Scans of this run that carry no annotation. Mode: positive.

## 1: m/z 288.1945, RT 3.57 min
129.072 (101)
133.100 (121)
158.065 (97)
159.068 (1000)
160.039 (128)
172.077 (191)
176.068 (156)
184.073 (241)
185.081 (226)
186.083 (327)
188.068 (128)
189.079 (214)
198.094 (113)
199.095 (218)
200.113 (113)
223.157 (117)
242.145 (140)
268.160 (109)
270.187 (374)
271.194 (160)
286.178 (564)
288.190 (879)

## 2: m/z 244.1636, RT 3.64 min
105.050 (36)
115.050 (53)
118.057 (45)
145.057 (26)
146.057 (85)
147.068 (26)
158.065 (25)
159.067 (582)
160.074 (46)
172.072 (88)
173.082 (31)
174.059 (69)
175.059 (39)
176.068 (32)
184.075 (165)
185.077 (77)
186.058 (76)
188.068 (71)
198.085 (60)
202.074 (36)
242.150 (33)
244.167 (1000)

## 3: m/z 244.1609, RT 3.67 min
104.046 (72)
121.047 (55)
144.046 (43)
145.050 (123)
146.058 (292)
158.057 (58)
159.067 (1000)
160.069 (203)
161.055 (51)
170.094 (55)
172.076 (335)
173.087 (58)
174.058 (94)
175.060 (255)
184.075 (199)
185.083 (45)
186.083 (121)
189.080 (49)
196.055 (55)
200.072 (66)
202.078 (70)
242.152 (265)

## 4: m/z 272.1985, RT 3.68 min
130.066 (40)
144.069 (32)
159.070 (222)
160.075 (52)
168.084 (134)
170.084 (50)
172.075 (169)
175.052 (31)
184.075 (271)
185.081 (91)
186.085 (43)
187.095 (35)
188.073 (96)
191.948 (31)
196.094 (46)
198.090 (32)
199.108 (47)
214.119 (103)
256.165 (45)
259.132 (46)
270.182 (405)
272.199 (1000)

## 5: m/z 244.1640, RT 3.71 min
108.953 (46)
130.052 (41)
132.080 (40)
144.038 (46)
146.061 (152)
147.060 (41)
152.057 (41)
158.060 (65)
159.067 (1000)
160.072 (88)
168.075 (55)
172.068 (308)
173.077 (129)
175.064 (217)
176.067 (48)
184.074 (313)
185.085 (132)
186.056 (157)
197.095 (50)
200.104 (48)
204.100 (61)
242.149 (111)

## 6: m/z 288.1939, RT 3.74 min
120.046 (90)
127.053 (87)
130.066 (90)
156.084 (146)
158.057 (138)
159.066 (355)
160.069 (177)
162.058 (90)
172.077 (366)
175.062 (271)
183.067 (96)
184.075 (358)
186.077 (99)
196.067 (82)
199.096 (141)
214.119 (79)
242.151 (90)
268.167 (90)
270.188 (662)
272.163 (96)
286.178 (456)
288.194 (1000)

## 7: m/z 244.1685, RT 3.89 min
120.039 (28)
130.063 (29)
145.054 (46)
146.059 (42)
147.065 (44)
158.056 (28)
159.067 (437)
172.074 (181)
173.078 (48)
174.076 (28)
175.061 (351)
176.071 (100)
184.072 (161)
185.080 (51)
186.059 (51)
187.055 (64)
202.083 (33)
212.099 (40)
231.101 (28)
241.823 (32)
242.151 (134)
244.170 (1000)

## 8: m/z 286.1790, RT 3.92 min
158.062 (314)
159.070 (694)
160.073 (256)
162.059 (150)
172.077 (311)
173.078 (258)
175.060 (231)
176.068 (164)
182.086 (164)
183.069 (236)
184.076 (339)
185.087 (222)
188.075 (225)
198.090 (1000)
200.065 (175)
203.091 (114)
206.164 (106)
240.131 (114)
254.149 (150)
268.177 (247)
270.191 (308)
286.180 (983)

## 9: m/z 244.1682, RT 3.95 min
130.066 (35)
132.081 (29)
146.060 (14)
156.076 (17)
159.068 (583)
160.071 (126)
161.079 (24)
168.083 (59)
169.084 (28)
172.075 (294)
173.085 (32)
175.061 (44)
175.190 (12)
177.042 (24)
184.075 (513)
185.082 (195)
186.079 (68)
187.079 (25)
198.091 (18)
202.080 (16)
242.151 (253)
244.170 (1000)

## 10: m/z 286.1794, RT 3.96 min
105.024 (102)
146.059 (233)
158.055 (228)
159.068 (512)
160.073 (177)
162.058 (271)
170.065 (244)
171.064 (150)
172.073 (233)
174.057 (156)
175.063 (574)
176.069 (139)
183.072 (161)
184.074 (469)
186.060 (166)
198.090 (756)
199.098 (113)
212.109 (164)
225.152 (102)
254.159 (134)
270.185 (190)
286.179 (1000)

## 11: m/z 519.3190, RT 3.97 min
162.057 (51)
189.966 (24)
200.113 (24)
212.109 (32)
244.179 (43)
246.185 (21)
258.146 (197)
259.158 (53)
260.165 (1000)
261.165 (145)
262.174 (36)
282.144 (21)
340.083 (21)
379.980 (31)
413.115 (27)

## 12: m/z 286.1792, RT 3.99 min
146.063 (95)
147.068 (71)
156.079 (87)
158.063 (156)
159.067 (574)
160.073 (153)
162.056 (199)
171.069 (90)
172.074 (409)
174.048 (110)
175.063 (382)
176.070 (76)
183.065 (197)
184.075 (622)
185.078 (127)
186.058 (173)
188.067 (148)
198.092 (626)
199.091 (94)
212.108 (140)
284.206 (90)
286.179 (1000)

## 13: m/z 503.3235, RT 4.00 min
153.123 (45)
171.147 (37)
172.090 (35)
181.094 (36)
244.017 (23)
244.170 (1000)
245.164 (157)
246.174 (59)
257.186 (35)
258.158 (29)
260.165 (324)
261.167 (79)
262.054 (35)
264.174 (27)
278.334 (32)
303.130 (33)
473.013 (37)
497.997 (36)

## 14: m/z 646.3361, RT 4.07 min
179.220 (58)
258.147 (88)
259.172 (66)
260.163 (1000)
261.164 (246)
262.180 (66)
268.114 (91)
282.004 (97)
299.192 (88)
311.274 (64)
316.106 (105)
340.106 (64)
349.194 (72)
379.929 (66)
413.217 (52)

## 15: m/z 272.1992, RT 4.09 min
118.064 (18)
146.061 (18)
147.070 (20)
158.059 (51)
159.067 (360)
160.070 (27)
162.056 (24)
170.056 (17)
172.075 (243)
173.076 (69)
174.084 (28)
175.060 (37)
183.070 (26)
184.076 (278)
185.082 (197)
186.088 (90)
187.090 (22)
188.071 (26)
189.073 (24)
198.090 (51)
270.186 (452)
272.201 (1000)

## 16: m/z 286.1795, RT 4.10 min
130.066 (103)
156.076 (123)
158.058 (155)
159.069 (531)
160.075 (163)
162.055 (229)
172.074 (464)
173.082 (68)
174.055 (74)
175.062 (391)
176.067 (167)
183.068 (128)
184.076 (289)
185.078 (194)
186.067 (135)
198.091 (469)
199.100 (92)
202.084 (66)
212.103 (74)
240.129 (104)
284.169 (73)
286.180 (1000)

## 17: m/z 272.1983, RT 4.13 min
146.059 (28)
158.061 (24)
159.068 (532)
160.070 (68)
162.053 (20)
168.082 (45)
172.075 (310)
173.081 (55)
174.055 (20)
175.063 (47)
183.063 (15)
184.077 (193)
185.082 (142)
186.091 (89)
187.090 (18)
188.072 (34)
198.090 (57)
199.098 (31)
202.083 (20)
229.166 (25)
270.185 (384)
272.201 (1000)

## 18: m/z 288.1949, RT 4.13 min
146.059 (49)
158.062 (70)
159.069 (385)
160.071 (105)
162.054 (129)
171.068 (35)
172.075 (159)
173.083 (34)
175.061 (114)
176.068 (57)
183.069 (68)
184.071 (178)
185.079 (51)
186.086 (133)
188.073 (153)
198.092 (213)
199.093 (94)
202.080 (33)
213.103 (31)
268.163 (40)
286.181 (371)
288.196 (1000)

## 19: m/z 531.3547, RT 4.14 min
146.041 (91)
228.916 (71)
244.178 (53)
258.117 (61)
260.164 (502)
261.162 (167)
270.188 (657)
271.187 (294)
272.200 (1000)
273.209 (119)
274.178 (376)
287.209 (56)
301.069 (91)
303.163 (81)
329.181 (53)
359.186 (74)
386.154 (58)
487.399 (63)
527.305 (89)
528.315 (56)
529.312 (74)

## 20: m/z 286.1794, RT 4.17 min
146.057 (114)
158.059 (202)
159.067 (688)
160.075 (96)
162.054 (151)
172.076 (266)
173.077 (93)
175.062 (193)
176.067 (83)
183.068 (174)
184.075 (501)
185.082 (72)
186.078 (122)
188.066 (71)
198.089 (541)
199.094 (123)
202.089 (99)
212.107 (143)
226.126 (99)
268.166 (94)
270.185 (136)
286.182 (1000)

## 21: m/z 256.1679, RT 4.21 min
144.077 (84)
146.062 (322)
147.070 (126)
157.057 (75)
159.068 (382)
161.077 (84)
170.065 (98)
172.074 (107)
173.079 (151)
174.052 (145)
175.064 (988)
176.069 (175)
184.075 (301)
186.054 (1000)
188.073 (429)
189.077 (77)
198.090 (158)
198.907 (72)
199.960 (79)
200.074 (77)
252.949 (98)
256.170 (338)

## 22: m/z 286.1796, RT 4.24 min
116.049 (44)
144.038 (43)
146.059 (50)
147.066 (51)
158.059 (190)
159.067 (517)
160.069 (91)
162.055 (203)
172.075 (210)
175.061 (253)
176.068 (51)
183.068 (96)
184.076 (399)
185.084 (116)
186.067 (98)
188.072 (96)
198.089 (475)
199.097 (68)
212.112 (40)
240.133 (74)
284.202 (63)
286.181 (1000)

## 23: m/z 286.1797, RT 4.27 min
158.061 (121)
159.067 (604)
160.074 (91)
162.055 (256)
172.074 (224)
174.055 (82)
175.062 (258)
176.074 (65)
183.067 (93)
184.076 (349)
185.081 (117)
186.080 (125)
188.069 (75)
198.092 (547)
199.096 (118)
200.074 (58)
202.085 (79)
212.109 (93)
226.121 (82)
240.139 (95)
284.207 (106)
286.180 (1000)

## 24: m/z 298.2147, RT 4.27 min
97.105 (94)
100.048 (81)
130.081 (92)
144.038 (94)
145.050 (100)
158.057 (64)
159.069 (592)
160.075 (208)
162.056 (161)
168.084 (133)
172.076 (272)
174.086 (75)
184.074 (219)
186.085 (83)
188.076 (78)
196.076 (83)
200.113 (89)
212.090 (83)
224.101 (83)
239.095 (67)
296.198 (147)
298.217 (1000)

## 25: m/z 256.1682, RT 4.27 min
117.048 (65)
130.066 (99)
146.057 (217)
158.059 (84)
159.066 (329)
168.075 (67)
172.075 (314)
174.056 (103)
175.064 (312)
184.073 (432)
185.084 (137)
186.053 (1000)
188.073 (317)
189.071 (63)
200.068 (87)
201.078 (65)
202.093 (80)
208.081 (61)
212.063 (65)
216.945 (65)
234.944 (65)
256.170 (266)

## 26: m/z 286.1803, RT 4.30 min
158.060 (141)
159.067 (694)
160.071 (81)
162.055 (115)
172.075 (281)
173.082 (71)
174.055 (78)
175.063 (276)
176.071 (74)
183.067 (134)
184.075 (450)
185.083 (141)
186.065 (106)
188.069 (135)
198.092 (565)
199.096 (126)
212.107 (74)
214.120 (56)
226.123 (59)
240.140 (80)
284.198 (87)
286.180 (1000)

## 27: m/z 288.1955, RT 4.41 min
146.060 (29)
147.063 (24)
158.060 (46)
159.067 (391)
160.071 (48)
162.054 (100)
172.075 (134)
173.080 (39)
174.055 (28)
175.062 (103)
176.068 (39)
183.068 (53)
184.074 (150)
185.080 (49)
186.087 (119)
188.069 (45)
198.091 (202)
199.094 (41)
212.108 (42)
214.118 (20)
286.181 (353)
288.195 (1000)

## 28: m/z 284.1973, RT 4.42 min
146.059 (111)
156.078 (77)
158.058 (272)
159.067 (486)
160.075 (126)
162.057 (184)
172.076 (276)
175.060 (181)
182.099 (64)
183.066 (131)
184.074 (649)
185.081 (197)
186.057 (237)
188.072 (95)
198.092 (1000)
199.093 (120)
202.087 (87)
210.097 (62)
212.105 (149)
226.122 (57)
240.137 (113)
268.165 (56)

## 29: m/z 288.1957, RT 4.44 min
130.064 (22)
144.046 (21)
158.059 (78)
159.067 (393)
160.072 (52)
162.054 (121)
172.076 (169)
173.080 (38)
174.058 (21)
175.062 (180)
176.069 (40)
183.068 (38)
184.074 (120)
185.081 (41)
186.086 (105)
188.069 (43)
198.089 (141)
199.095 (30)
200.100 (30)
212.109 (21)
286.181 (214)
288.196 (1000)

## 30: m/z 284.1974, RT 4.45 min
146.055 (117)
156.079 (95)
158.059 (372)
159.067 (661)
160.073 (137)
162.056 (274)
172.075 (325)
174.053 (211)
175.061 (320)
176.068 (102)
183.067 (228)
184.075 (802)
185.083 (168)
186.060 (195)
188.071 (144)
198.090 (1000)
199.095 (191)
202.083 (114)
212.108 (172)
226.121 (156)
240.133 (120)
284.200 (293)

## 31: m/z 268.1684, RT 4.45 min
130.064 (23)
145.053 (21)
158.060 (33)
159.067 (462)
160.070 (28)
168.079 (118)
170.061 (21)
172.075 (244)
173.083 (34)
183.065 (22)
184.075 (1000)
185.082 (444)
186.090 (96)
198.091 (86)

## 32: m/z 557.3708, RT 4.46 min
159.074 (86)
162.054 (57)
172.078 (44)
183.063 (35)
184.072 (96)
185.086 (74)
186.085 (40)
198.091 (65)
202.093 (43)
240.092 (38)
270.060 (47)
270.183 (1000)
271.191 (273)
272.200 (694)
273.202 (114)
284.200 (174)
286.180 (435)
287.179 (63)
288.192 (578)
289.198 (149)
300.195 (43)
444.295 (41)

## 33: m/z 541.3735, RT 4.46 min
185.080 (22)
230.056 (22)
270.186 (1000)
271.188 (161)
272.201 (729)
273.202 (177)

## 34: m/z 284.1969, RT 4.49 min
146.058 (171)
156.080 (142)
158.060 (167)
159.067 (878)
160.073 (208)
162.055 (285)
172.076 (351)
174.055 (186)
175.063 (746)
176.066 (159)
183.066 (419)
184.074 (914)
185.083 (172)
186.059 (409)
188.069 (195)
198.092 (1000)
199.098 (140)
202.083 (175)
212.107 (131)
226.124 (135)
240.140 (149)
284.199 (429)

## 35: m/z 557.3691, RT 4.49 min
133.042 (37)
147.060 (30)
159.070 (82)
270.183 (1000)
271.189 (151)
272.202 (802)
273.205 (151)
274.207 (38)
276.148 (26)
284.192 (39)
286.070 (24)
286.178 (587)
287.179 (76)
288.196 (802)
289.197 (138)
296.201 (22)
299.215 (34)
300.186 (31)
432.843 (25)
462.523 (23)
481.047 (32)

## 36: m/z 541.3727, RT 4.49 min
186.094 (20)
270.185 (1000)
271.189 (144)
272.202 (638)
273.204 (110)
274.178 (20)
286.173 (39)
395.487 (24)

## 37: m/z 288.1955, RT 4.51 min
146.059 (35)
158.059 (82)
159.068 (337)
160.071 (56)
162.055 (102)
172.075 (110)
173.081 (21)
174.054 (31)
175.062 (138)
176.067 (46)
183.066 (35)
184.075 (119)
185.082 (29)
186.087 (87)
187.092 (23)
188.069 (33)
198.091 (117)
199.095 (42)
202.085 (19)
270.185 (21)
286.180 (188)
288.197 (1000)

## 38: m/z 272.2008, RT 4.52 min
146.060 (15)
147.065 (9)
158.057 (10)
159.067 (302)
160.071 (36)
168.079 (25)
172.075 (167)
173.079 (44)
175.062 (40)
184.075 (229)
185.082 (122)
186.088 (44)
188.072 (11)
198.090 (28)
199.095 (8)
270.186 (339)
272.201 (1000)

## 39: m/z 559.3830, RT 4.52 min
162.059 (20)
173.079 (23)
185.087 (29)
217.123 (24)
270.185 (522)
271.187 (93)
272.201 (1000)
273.202 (299)
274.178 (54)
286.181 (383)
287.179 (40)
288.194 (629)
289.201 (156)
290.207 (48)
298.201 (20)
318.935 (33)

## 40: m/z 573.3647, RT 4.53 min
156.084 (35)
159.068 (46)
162.054 (65)
176.077 (27)
185.078 (35)
186.059 (27)
198.092 (59)
259.183 (25)
268.167 (29)
272.184 (37)
273.201 (58)
284.192 (70)
286.180 (1000)
286.342 (26)
287.180 (304)
288.194 (823)
289.199 (318)
298.211 (47)
299.216 (28)
304.126 (24)
452.841 (33)
556.370 (38)

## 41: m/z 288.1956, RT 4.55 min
130.065 (27)
146.059 (37)
158.060 (79)
159.068 (423)
160.073 (48)
162.055 (108)
172.075 (126)
173.081 (27)
175.062 (167)
176.066 (45)
183.068 (52)
184.075 (204)
185.081 (54)
186.085 (69)
188.071 (62)
198.091 (190)
199.095 (44)
212.107 (30)
226.122 (24)
240.138 (22)
286.181 (355)
288.196 (1000)

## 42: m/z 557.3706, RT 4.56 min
171.064 (26)
174.053 (26)
184.072 (55)
198.094 (26)
228.136 (25)
231.150 (24)
268.167 (37)
270.187 (1000)
271.190 (324)
272.201 (747)
272.999 (25)
273.201 (94)
274.175 (29)
275.185 (27)
284.200 (128)
286.181 (778)
287.182 (167)
288.194 (469)
289.195 (91)
332.974 (35)
356.956 (29)
449.335 (27)

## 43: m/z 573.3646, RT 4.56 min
170.048 (28)
172.074 (47)
184.074 (50)
198.088 (71)
260.159 (22)
270.175 (29)
272.201 (43)
273.201 (23)
284.200 (80)
286.181 (1000)
287.184 (214)
288.193 (673)
289.201 (69)
298.207 (27)
300.186 (25)
303.209 (21)
402.253 (43)
406.688 (21)
455.042 (26)

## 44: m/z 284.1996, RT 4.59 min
146.061 (78)
158.060 (140)
159.068 (570)
160.073 (184)
162.056 (71)
170.061 (53)
172.075 (231)
173.082 (67)
174.057 (75)
175.060 (146)
183.068 (150)
184.075 (756)
185.083 (144)
186.059 (233)
188.069 (96)
198.090 (1000)
199.097 (154)
202.084 (61)
212.109 (140)
226.124 (133)
240.138 (104)
284.201 (458)

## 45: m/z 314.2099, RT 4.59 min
146.060 (80)
158.056 (202)
159.067 (802)
162.060 (63)
172.073 (399)
173.085 (67)
174.051 (78)
175.062 (159)
176.068 (93)
183.070 (118)
184.074 (739)
185.078 (112)
186.089 (73)
188.070 (114)
196.071 (80)
199.093 (80)
213.067 (65)
226.119 (80)
245.106 (125)
296.202 (181)
312.195 (127)
314.210 (1000)

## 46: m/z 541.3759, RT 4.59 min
270.186 (994)
271.188 (161)
272.201 (1000)
273.205 (100)

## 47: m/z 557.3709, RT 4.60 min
159.071 (40)
184.073 (46)
198.090 (24)
270.184 (780)
271.186 (238)
272.201 (1000)
273.208 (121)
284.202 (106)
285.208 (57)
286.180 (512)
287.184 (177)
288.193 (203)
289.200 (71)
341.990 (20)

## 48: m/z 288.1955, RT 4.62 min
146.059 (35)
147.067 (30)
158.059 (48)
159.067 (240)
160.070 (32)
162.054 (75)
172.076 (85)
173.080 (23)
174.054 (28)
175.062 (191)
176.067 (41)
183.066 (40)
184.074 (103)
185.081 (33)
188.070 (44)
198.091 (127)
199.096 (22)
200.100 (22)
212.107 (23)
226.123 (21)
286.181 (260)
288.196 (1000)

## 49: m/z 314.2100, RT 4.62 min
144.051 (86)
158.058 (115)
159.065 (872)
160.073 (89)
162.052 (93)
172.076 (391)
173.084 (96)
174.053 (121)
175.063 (219)
176.069 (343)
183.070 (100)
184.077 (539)
185.075 (90)
186.090 (86)
188.068 (122)
197.083 (135)
198.087 (98)
212.101 (141)
216.101 (205)
296.203 (98)
312.194 (127)
314.211 (1000)

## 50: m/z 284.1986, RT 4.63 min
146.059 (186)
156.079 (125)
158.059 (203)
159.067 (536)
160.073 (104)
162.053 (150)
172.076 (266)
174.054 (250)
175.061 (466)
176.070 (81)
183.067 (272)
184.075 (916)
185.082 (295)
186.057 (373)
188.070 (141)
198.092 (1000)
199.093 (138)
212.106 (161)
226.122 (148)
240.136 (113)
268.170 (89)
284.196 (206)

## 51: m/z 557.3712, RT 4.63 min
270.183 (200)
271.190 (26)
272.201 (1000)
273.205 (102)
286.182 (140)
287.180 (44)
288.198 (208)
289.205 (38)

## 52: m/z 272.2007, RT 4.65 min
130.063 (7)
145.049 (8)
146.060 (11)
158.059 (11)
159.068 (293)
160.072 (27)
168.076 (15)
172.075 (158)
173.082 (18)
175.062 (30)
184.074 (124)
185.082 (69)
186.081 (25)
188.077 (10)
198.091 (15)
199.100 (7)
270.185 (198)
272.201 (1000)

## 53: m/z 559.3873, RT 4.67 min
166.082 (54)
172.082 (34)
201.052 (33)
226.119 (33)
270.184 (396)
271.191 (90)
272.200 (1000)
273.200 (157)
274.187 (79)
286.185 (51)
288.197 (584)
289.194 (165)
290.209 (33)
298.211 (51)
299.219 (42)
300.230 (39)
334.161 (48)
428.992 (48)
519.577 (58)

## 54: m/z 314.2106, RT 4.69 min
146.060 (55)
158.058 (202)
159.067 (596)
160.070 (105)
162.057 (107)
172.074 (440)
173.078 (85)
174.058 (58)
175.062 (174)
176.066 (93)
184.074 (303)
186.090 (88)
188.070 (149)
189.078 (63)
198.095 (75)
202.080 (89)
212.100 (75)
214.097 (47)
224.106 (51)
296.201 (86)
312.194 (47)
314.211 (1000)

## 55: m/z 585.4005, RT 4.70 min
135.079 (21)
159.067 (68)
172.074 (33)
198.086 (22)
257.309 (20)
272.201 (40)
286.206 (53)
288.197 (433)
289.208 (27)
290.209 (22)
296.199 (184)
298.216 (1000)
299.219 (289)
300.203 (85)
301.199 (26)
302.199 (22)
314.206 (72)
379.173 (33)
514.302 (30)

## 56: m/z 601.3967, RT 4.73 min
160.074 (47)
162.059 (47)
172.076 (34)
173.077 (28)
199.096 (64)
286.183 (33)
287.112 (26)
288.194 (600)
289.197 (114)
290.198 (30)
296.204 (62)
300.185 (25)
302.808 (24)
312.194 (130)
314.211 (1000)
315.217 (193)
316.208 (47)
329.113 (40)
404.043 (37)
406.854 (24)
474.026 (26)
499.221 (28)

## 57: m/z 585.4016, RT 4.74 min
160.070 (31)
172.076 (63)
173.078 (51)
174.052 (31)
177.042 (31)
227.203 (30)
270.185 (41)
272.190 (45)
276.158 (31)
285.192 (32)
286.183 (109)
288.195 (780)
289.197 (164)
296.203 (195)
297.210 (99)
298.216 (1000)
299.225 (47)
300.196 (47)
301.180 (41)
415.241 (31)
485.137 (34)
571.566 (40)

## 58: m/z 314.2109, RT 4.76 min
146.059 (93)
158.059 (225)
159.067 (679)
160.073 (171)
161.074 (46)
162.054 (133)
172.075 (463)
173.081 (105)
174.051 (81)
175.060 (249)
176.071 (99)
184.074 (208)
185.082 (68)
186.088 (79)
188.070 (122)
198.089 (50)
202.088 (49)
210.089 (46)
212.104 (73)
216.100 (96)
296.197 (64)
314.211 (1000)

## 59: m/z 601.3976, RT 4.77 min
153.135 (25)
160.075 (32)
173.078 (24)
175.059 (27)
177.051 (23)
183.080 (29)
187.043 (24)
198.090 (26)
212.109 (27)
288.195 (332)
289.195 (80)
296.204 (67)
296.333 (28)
305.131 (40)
312.193 (61)
313.110 (34)
313.223 (26)
314.210 (1000)
315.213 (315)
316.219 (31)
419.891 (32)
543.752 (23)

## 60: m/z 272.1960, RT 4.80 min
146.062 (91)
158.057 (116)
159.064 (350)
168.079 (53)
172.080 (203)
173.082 (70)
175.062 (310)
183.072 (65)
184.080 (141)
185.099 (63)
186.068 (61)
187.052 (70)
198.090 (124)
204.064 (78)
215.118 (49)
228.098 (84)
270.185 (623)
272.199 (1000)

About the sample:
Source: Pseudomonas aeruginosa
MS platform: microTOF LC
Genotype: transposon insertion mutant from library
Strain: PA14
Extract: ethyl acetate/methanol
Data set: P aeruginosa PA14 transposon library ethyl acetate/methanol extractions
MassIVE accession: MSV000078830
